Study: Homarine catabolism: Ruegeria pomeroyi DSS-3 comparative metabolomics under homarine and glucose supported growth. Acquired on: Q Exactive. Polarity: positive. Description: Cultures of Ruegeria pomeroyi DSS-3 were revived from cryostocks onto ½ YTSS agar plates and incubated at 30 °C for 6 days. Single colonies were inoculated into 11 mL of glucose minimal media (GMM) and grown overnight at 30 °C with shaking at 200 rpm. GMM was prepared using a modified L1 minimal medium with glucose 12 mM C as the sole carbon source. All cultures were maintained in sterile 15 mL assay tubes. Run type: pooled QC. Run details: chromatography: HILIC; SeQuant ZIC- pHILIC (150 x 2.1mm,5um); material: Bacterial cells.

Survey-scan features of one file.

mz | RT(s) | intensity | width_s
334.3104 | 392 | 1.3e4 | 28
133.0632 | 393 | 2.2e4 | 7
126.0915 | 393 | 2.2e4 | 37
304.2845 | 394 | 1.4e4 | 49
352.2594 | 394 | 1.4e4 | 31
227.1635 | 397 | 1.5e4 | 28
107.0859 | 397 | 1.5e4 | 17
256.2272 | 397 | 1.3e4 | 12
133.0635 | 398 | 1.9e4 | 12
225.1234 | 399 | 1.6e4 | 30
188.1282 | 400 | 1.8e4 | 57
251.2232 | 401 | 1.4e4 | 31
144.9275 | 401 | 1.3e4 | 31
170.1004 | 402 | 1.3e4 | 19
78.9564 | 402 | 1.3e4 | 26
159.0278 | 404 | 6.8e4 | 21
127.0737 | 404 | 5.0e4 | 3
218.9365 | 404 | 1.6e4 | 41
60.0672 | 406 | 1.3e4 | 8
233.9148 | 407 | 1.6e4 | 30
200.1283 | 407 | 1.3e4 | 33
155.0540 | 407 | 1.3e4 | 20
133.0636 | 409 | 2.2e4 | 15
317.1918 | 409 | 2.0e4 | 16
367.3321 | 409 | 1.5e4 | 33
155.1067 | 409 | 1.3e4 | 13
130.0501 | 410 | 5.2e4 | 19
148.0394 | 411 | 1.3e4 | 18
128.9537 | 413 | 3.4e4 | 69
145.0496 | 413 | 2.2e4 | 15
148.0970 | 414 | 1.1e5 | 17
147.0805 | 414 | 4.3e4 | 116
144.0656 | 414 | 1.7e4 | 31
163.0979 | 415 | 1.0e5 | 6
154.0976 | 415 | 1.0e5 | 4
126.0664 | 415 | 9.3e4 | 4
125.0711 | 415 | 9.2e4 | 4
164.0932 | 415 | 9.1e4 | 5
176.0927 | 415 | 7.1e4 | 4
109.0764 | 415 | 6.8e4 | 4
108.0560 | 415 | 6.8e4 | 4
150.1027 | 415 | 6.7e4 | 6
99.0670 | 415 | 6.7e4 | 5
152.0819 | 415 | 6.2e4 | 4
134.0715 | 415 | 5.1e4 | 7
166.0976 | 415 | 5.0e4 | 8
96.0561 | 415 | 4.6e4 | 10
206.1031 | 415 | 4.2e4 | 5
216.1239 | 415 | 3.8e4 | 6
169.1085 | 415 | 3.6e4 | 4
120.0559 | 415 | 3.6e4 | 5
233.1133 | 415 | 3.5e4 | 8
139.0979 | 415 | 3.5e4 | 5
121.0762 | 415 | 2.1e4 | 42
112.0621 | 416 | 5.8e4 | 13
139.0503 | 416 | 3.1e4 | 16
164.1071 | 416 | 1.8e4 | 59
235.9130 | 416 | 1.6e4 | 49
256.2271 | 416 | 1.5e4 | 26
318.3003 | 416 | 1.3e4 | 19
84.0450 | 417 | 4.0e4 | 22
198.1126 | 417 | 1.6e4 | 61
367.0941 | 417 | 1.4e4 | 18
384.0644 | 417 | 1.3e4 | 22
164.0070 | 417 | 1.3e4 | 27
174.1126 | 418 | 1.7e4 | 40
144.0809 | 418 | 1.6e4 | 22
302.3053 | 418 | 1.4e4 | 9
538.1631 | 418 | 1.7e4 | 23
355.3682 | 418 | 1.4e4 | 29
172.1696 | 419 | 2.0e4 | 33
107.0859 | 419 | 1.3e4 | 14
225.2074 | 420 | 1.1e5 | 243
210.0584 | 421 | 1.5e4 | 47
183.1017 | 421 | 1.4e4 | 38
142.0863 | 422 | 2.2e4 | 90
131.1625 | 422 | 1.3e4 | 8
225.1233 | 422 | 1.3e4 | 10
250.1780 | 423 | 2.7e4 | 85
142.1169 | 423 | 1.7e4 | 56
91.0953 | 423 | 1.7e4 | 14
284.2950 | 423 | 1.4e4 | 11
151.1230 | 423 | 1.3e4 | 19
371.3269 | 424 | 1.9e4 | 20
240.1706 | 424 | 1.7e4 | 6
226.0533 | 424 | 1.4e4 | 19
209.1538 | 424 | 1.3e4 | 7
172.1333 | 424 | 1.3e4 | 18
151.0973 | 425 | 1.9e4 | 18
245.0956 | 425 | 1.8e4 | 18
424.3632 | 425 | 1.8e4 | 58
123.1171 | 425 | 1.5e4 | 14
124.0395 | 425 | 1.3e4 | 33
89.0603 | 425 | 1.3e4 | 11
172.9766 | 426 | 5.2e4 | 20
120.0779 | 426 | 2.5e4 | 10
153.0910 | 426 | 1.5e4 | 8
147.9837 | 426 | 1.5e4 | 54
371.3631 | 427 | 1.6e4 | 9
172.1526 | 427 | 1.6e4 | 8
416.8468 | 427 | 1.3e4 | 11
139.0502 | 428 | 4.3e4 | 6
139.0917 | 428 | 2.1e4 | 21
486.0198 | 428 | 1.5e4 | 18
211.1079 | 428 | 1.4e4 | 9
196.1333 | 428 | 1.4e4 | 7
420.3319 | 429 | 1.8e4 | 33
227.2006 | 429 | 1.7e4 | 20
152.1009 | 430 | 7.6e4 | 28
142.0802 | 430 | 5.3e4 | 19
154.1339 | 430 | 2.1e4 | 8
155.1067 | 430 | 1.4e4 | 11
80.9485 | 431 | 2.9e4 | 39
247.1652 | 431 | 1.7e4 | 8
213.0936 | 431 | 1.6e4 | 17
168.0656 | 431 | 1.5e4 | 22
172.1098 | 431 | 1.5e4 | 19
276.1079 | 432 | 2.0e4 | 10
226.2107 | 432 | 1.9e4 | 34
251.2232 | 432 | 1.8e4 | 21
189.0734 | 432 | 1.6e4 | 7
416.0277 | 432 | 1.3e4 | 8
142.0612 | 432 | 1.3e4 | 4
101.0714 | 433 | 1.1e5 | 52
105.0680 | 433 | 2.3e4 | 45
65.0268 | 433 | 2.0e4 | 17
124.0759 | 433 | 2.0e4 | 29
120.0908 | 433 | 1.5e4 | 58
259.1475 | 433 | 1.4e4 | 7
380.3369 | 433 | 1.4e4 | 53
165.0772 | 433 | 1.3e4 | 8
150.0584 | 434 | 7.7e4 | 14
355.3680 | 434 | 1.8e4 | 16
183.1018 | 434 | 1.7e4 | 10
85.0402 | 434 | 1.5e4 | 9
94.0530 | 434 | 1.5e4 | 22
118.0518 | 434 | 6.1e4 | 7
316.1004 | 434 | 3.6e4 | 24
356.8804 | 434 | 2.5e4 | 52
552.8706 | 434 | 2.5e4 | 39
72.0450 | 434 | 1.9e4 | 17
148.0394 | 434 | 1.8e4 | 16
133.0319 | 434 | 1.8e4 | 7
186.2216 | 434 | 1.7e4 | 17
173.1285 | 434 | 1.4e4 | 18
196.0804 | 434 | 1.4e4 | 18
90.0457 | 435 | 3.1e4 | 17
197.0412 | 435 | 2.9e4 | 12
159.0765 | 435 | 2.1e4 | 14
294.1183 | 435 | 1.8e4 | 19
144.9275 | 435 | 1.6e4 | 7
119.0837 | 435 | 1.6e4 | 27
141.0469 | 435 | 1.5e4 | 11
721.5078 | 435 | 1.3e4 | 7
157.1700 | 436 | 5.9e4 | 69
137.0541 | 436 | 4.0e4 | 14
152.0707 | 436 | 3.9e4 | 23
138.0465 | 436 | 2.6e4 | 19
85.1475 | 436 | 2.5e4 | 11
154.0769 | 436 | 2.3e4 | 17
167.1068 | 436 | 1.8e4 | 61
252.0475 | 436 | 1.6e4 | 22
120.0558 | 436 | 1.5e4 | 7
102.0554 | 437 | 3.5e4 | 18
162.0088 | 437 | 3.3e4 | 36
227.0651 | 437 | 3.0e4 | 12
158.1540 | 437 | 2.9e4 | 70
266.0999 | 437 | 2.8e4 | 33
226.8605 | 437 | 2.7e4 | 29
152.1071 | 437 | 2.4e4 | 8
107.9672 | 437 | 2.1e4 | 35
84.9291 | 437 | 2.0e4 | 11
143.1854 | 437 | 2.0e4 | 7
165.1469 | 437 | 2.0e4 | 16
416.8615 | 437 | 1.9e4 | 11
115.1233 | 437 | 1.9e4 | 31
319.0548 | 437 | 1.9e4 | 15
92.0611 | 437 | 1.7e4 | 12
236.0729 | 438 | 5.2e4 | 79
166.0831 | 438 | 3.1e4 | 22
139.0947 | 438 | 2.3e4 | 34
155.0539 | 438 | 2.0e4 | 7
423.1828 | 438 | 2.0e4 | 32
85.3372 | 438 | 1.7e4 | 13
245.0786 | 438 | 1.6e4 | 45
126.1589 | 439 | 4.7e4 | 13
216.0666 | 439 | 3.6e4 | 25
292.0356 | 439 | 3.1e4 | 19
155.1179 | 439 | 2.7e4 | 11
64.0303 | 439 | 2.2e4 | 18
60.0582 | 440 | 9.7e4 | 50
86.1298 | 440 | 8.2e4 | 15
400.8875 | 440 | 6.1e4 | 73
231.0545 | 440 | 4.0e4 | 19
278.9032 | 440 | 3.6e4 | 79
87.0640 | 440 | 2.6e4 | 34
154.0444 | 440 | 2.2e4 | 12
199.1805 | 440 | 1.9e4 | 72
445.1649 | 441 | 4.2e4 | 52
119.0716 | 441 | 4.0e4 | 25
275.1036 | 441 | 1.9e4 | 35
139.0502 | 442 | 5.3e4 | 11
454.3827 | 442 | 2.8e4 | 13
469.9383 | 442 | 2.6e4 | 20
335.1577 | 442 | 2.3e4 | 77
84.0450 | 442 | 1.9e4 | 11
306.1811 | 442 | 1.9e4 | 19
220.1117 | 442 | 1.7e4 | 9
217.0888 | 442 | 1.6e4 | 11
62.9825 | 443 | 3.6e4 | 55
478.8649 | 443 | 3.3e4 | 15
228.0915 | 443 | 2.9e4 | 9
155.0043 | 443 | 2.8e4 | 8
115.0505 | 443 | 2.3e4 | 32
133.0630 | 443 | 2.1e4 | 22
193.0948 | 444 | 5.5e4 | 62
105.0451 | 444 | 5.5e4 | 139
213.0937 | 444 | 2.5e4 | 58
60.0673 | 444 | 2.1e4 | 20
235.0806 | 445 | 5.6e4 | 91
125.1075 | 446 | 6.5e4 | 77
175.1015 | 446 | 4.5e4 | 15
158.0750 | 446 | 4.0e4 | 12
211.1694 | 446 | 3.1e4 | 83
109.1016 | 446 | 2.8e4 | 42
257.1496 | 446 | 2.6e4 | 6
180.1020 | 446 | 2.5e4 | 55
99.0383 | 447 | 3.8e4 | 13
99.0253 | 447 | 3.7e4 | 17
76.0764 | 447 | 3.4e4 | 18
128.0707 | 447 | 2.1e4 | 81
493.3274 | 447 | 2.0e4 | 7
126.0915 | 447 | 1.9e4 | 19
247.1652 | 447 | 1.7e4 | 11
251.0543 | 447 | 1.6e4 | 9
182.0480 | 448 | 4.6e4 | 38
116.0453 | 448 | 3.3e4 | 15
396.3948 | 448 | 3.2e4 | 44
84.0580 | 448 | 2.4e4 | 22
156.0767 | 448 | 2.3e4 | 31
235.9130 | 448 | 2.0e4 | 15
123.8155 | 448 | 1.6e4 | 9
218.2115 | 448 | 1.5e4 | 9
423.1827 | 449 | 2.2e4 | 14
115.0950 | 450 | 2.9e4 | 48
195.0880 | 450 | 2.5e4 | 9
105.0698 | 450 | 2.3e4 | 15
96.0561 | 450 | 1.6e4 | 5
69.0706 | 450 | 1.5e4 | 5
86.0970 | 450 | 1.1e5 | 20
120.0658 | 450 | 3.2e4 | 18
154.0863 | 450 | 2.9e4 | 38
123.7702 | 450 | 1.5e4 | 11
121.1014 | 450 | 1.3e4 | 8
335.9850 | 452 | 5.2e4 | 9
337.9830 | 452 | 4.8e4 | 10
329.2798 | 452 | 4.4e4 | 76
188.0319 | 452 | 4.1e4 | 65
142.0799 | 452 | 3.2e4 | 24
215.0880 | 452 | 2.4e4 | 10
162.1279 | 452 | 2.3e4 | 11
113.0542 | 452 | 1.5e4 | 9
136.0619 | 452 | 6.4e4 | 101
176.1395 | 452 | 4.4e4 | 85
99.0921 | 452 | 2.0e4 | 14
168.1230 | 452 | 1.5e4 | 7
142.8693 | 453 | 4.2e4 | 10
257.1497 | 453 | 2.8e4 | 6
199.1694 | 453 | 2.7e4 | 10
185.1282 | 453 | 2.5e4 | 71
186.2215 | 453 | 2.2e4 | 5
106.0753 | 454 | 3.3e4 | 59
288.2895 | 454 | 2.7e4 | 11
133.0634 | 455 | 2.8e4 | 9
65.0268 | 455 | 2.3e4 | 22
199.1270 | 455 | 2.0e4 | 13
140.0343 | 455 | 1.9e4 | 19
420.3317 | 455 | 1.7e4 | 16
245.0955 | 455 | 1.6e4 | 7
104.9685 | 455 | 1.4e4 | 7
119.9916 | 456 | 6.4e4 | 10
239.0646 | 456 | 3.4e4 | 19
142.1227 | 456 | 2.7e4 | 103
148.0967 | 456 | 2.4e4 | 11
241.1546 | 457 | 1.0e5 | 483
123.0807 | 457 | 4.9e4 | 6
392.2876 | 457 | 2.6e4 | 41
680.4794 | 457 | 2.4e4 | 13
371.3269 | 457 | 2.0e4 | 8
97.0653 | 457 | 2.0e4 | 20
284.2948 | 457 | 1.3e4 | 7
165.9881 | 458 | 4.7e4 | 12
275.1752 | 458 | 2.2e4 | 38
103.9560 | 458 | 1.9e4 | 16
100.9372 | 459 | 2.8e4 | 14
150.9645 | 459 | 1.9e4 | 8
113.1077 | 460 | 5.8e4 | 24
181.6457 | 460 | 2.7e4 | 13
115.9480 | 460 | 2.6e4 | 13
148.0393 | 460 | 2.6e4 | 22
126.1044 | 461 | 6.1e4 | 10
180.3805 | 461 | 3.1e4 | 10
508.7914 | 461 | 2.6e4 | 13
126.0528 | 461 | 2.4e4 | 20
169.1222 | 461 | 1.8e4 | 9
605.7434 | 462 | 3.6e4 | 13
511.7487 | 462 | 3.2e4 | 16
172.0969 | 462 | 3.1e4 | 88
120.0559 | 462 | 1.9e4 | 5
151.0976 | 463 | 1.2e5 | 4
136.0870 | 463 | 1.1e5 | 5
60.0582 | 463 | 1.1e5 | 76
99.0670 | 463 | 9.7e4 | 3
149.0823 | 463 | 9.7e4 | 3
117.0662 | 463 | 9.3e4 | 4
141.0770 | 463 | 8.8e4 | 4
85.0767 | 463 | 8.5e4 | 9
152.0819 | 463 | 8.2e4 | 6
113.0713 | 463 | 8.1e4 | 9
100.0510 | 463 | 7.9e4 | 6
138.0663 | 463 | 7.9e4 | 6
89.0715 | 463 | 7.6e4 | 9
145.0972 | 463 | 7.2e4 | 8
114.0665 | 463 | 7.1e4 | 7
84.0563 | 463 | 6.9e4 | 6
166.0975 | 463 | 6.9e4 | 3
139.0979 | 463 | 6.2e4 | 4
128.0820 | 463 | 6.1e4 | 7
109.0764 | 463 | 6.1e4 | 7
195.0880 | 463 | 5.9e4 | 8
175.0979 | 463 | 5.8e4 | 6
108.0560 | 463 | 5.8e4 | 6
169.1084 | 463 | 5.7e4 | 5
167.0928 | 463 | 5.7e4 | 6
131.0817 | 463 | 5.6e4 | 4
279.1591 | 463 | 5.5e4 | 9
220.1190 | 463 | 5.5e4 | 5
156.0769 | 463 | 5.5e4 | 3
125.1071 | 463 | 5.3e4 | 16
87.0923 | 463 | 5.0e4 | 7
120.1021 | 463 | 4.2e4 | 16
150.1027 | 463 | 3.8e4 | 9
143.0815 | 463 | 3.7e4 | 7
206.1024 | 463 | 3.6e4 | 10
69.0455 | 463 | 3.5e4 | 34
96.0561 | 463 | 3.4e4 | 9
204.1238 | 463 | 3.2e4 | 6
139.0866 | 463 | 3.2e4 | 12
141.0659 | 463 | 3.1e4 | 33
610.6988 | 463 | 3.0e4 | 12
85.0402 | 463 | 2.8e4 | 12
608.7008 | 463 | 2.7e4 | 14
157.0972 | 463 | 2.7e4 | 10
102.0343 | 463 | 2.7e4 | 7
217.1073 | 463 | 2.7e4 | 23
189.1233 | 463 | 2.6e4 | 6
132.0768 | 463 | 2.3e4 | 9
117.1138 | 463 | 2.2e4 | 25
113.0348 | 463 | 2.0e4 | 29
100.0874 | 463 | 1.8e4 | 7
125.0710 | 464 | 7.1e4 | 6
100.0398 | 464 | 5.0e4 | 51
66.0346 | 464 | 3.0e4 | 54
355.3683 | 464 | 2.7e4 | 23
315.8454 | 464 | 2.1e4 | 20
60.0674 | 464 | 2.1e4 | 35
199.1693 | 464 | 2.0e4 | 4
340.3480 | 464 | 1.9e4 | 11
493.3273 | 465 | 2.4e4 | 23
150.0268 | 466 | 3.4e4 | 37
310.8896 | 466 | 2.2e4 | 13
304.2845 | 466 | 1.8e4 | 14
229.1917 | 466 | 1.5e4 | 6
270.1480 | 466 | 1.5e4 | 10
127.0754 | 466 | 1.4e4 | 9
126.1047 | 467 | 9.3e4 | 9
116.9848 | 467 | 3.1e4 | 19
612.6971 | 467 | 2.3e4 | 8
81.0454 | 468 | 1.2e5 | 70
138.0913 | 468 | 1.1e5 | 13
144.1020 | 468 | 1.1e5 | 17
199.0376 | 468 | 7.5e4 | 21
197.0397 | 468 | 6.3e4 | 28
130.0865 | 468 | 4.8e4 | 33
105.0428 | 468 | 4.5e4 | 60
226.8578 | 468 | 4.0e4 | 13
193.1336 | 468 | 3.9e4 | 20
97.0845 | 468 | 3.9e4 | 99
603.7455 | 468 | 3.7e4 | 11
114.9868 | 468 | 3.5e4 | 16
165.9240 | 468 | 3.4e4 | 40
400.2442 | 468 | 3.3e4 | 30
257.1498 | 468 | 3.3e4 | 10
146.0814 | 468 | 3.3e4 | 17
179.1259 | 468 | 3.0e4 | 16
142.1169 | 468 | 3.0e4 | 38
312.8877 | 468 | 3.0e4 | 16
144.0656 | 468 | 2.5e4 | 24
286.2487 | 468 | 2.3e4 | 20
123.7419 | 468 | 2.2e4 | 15
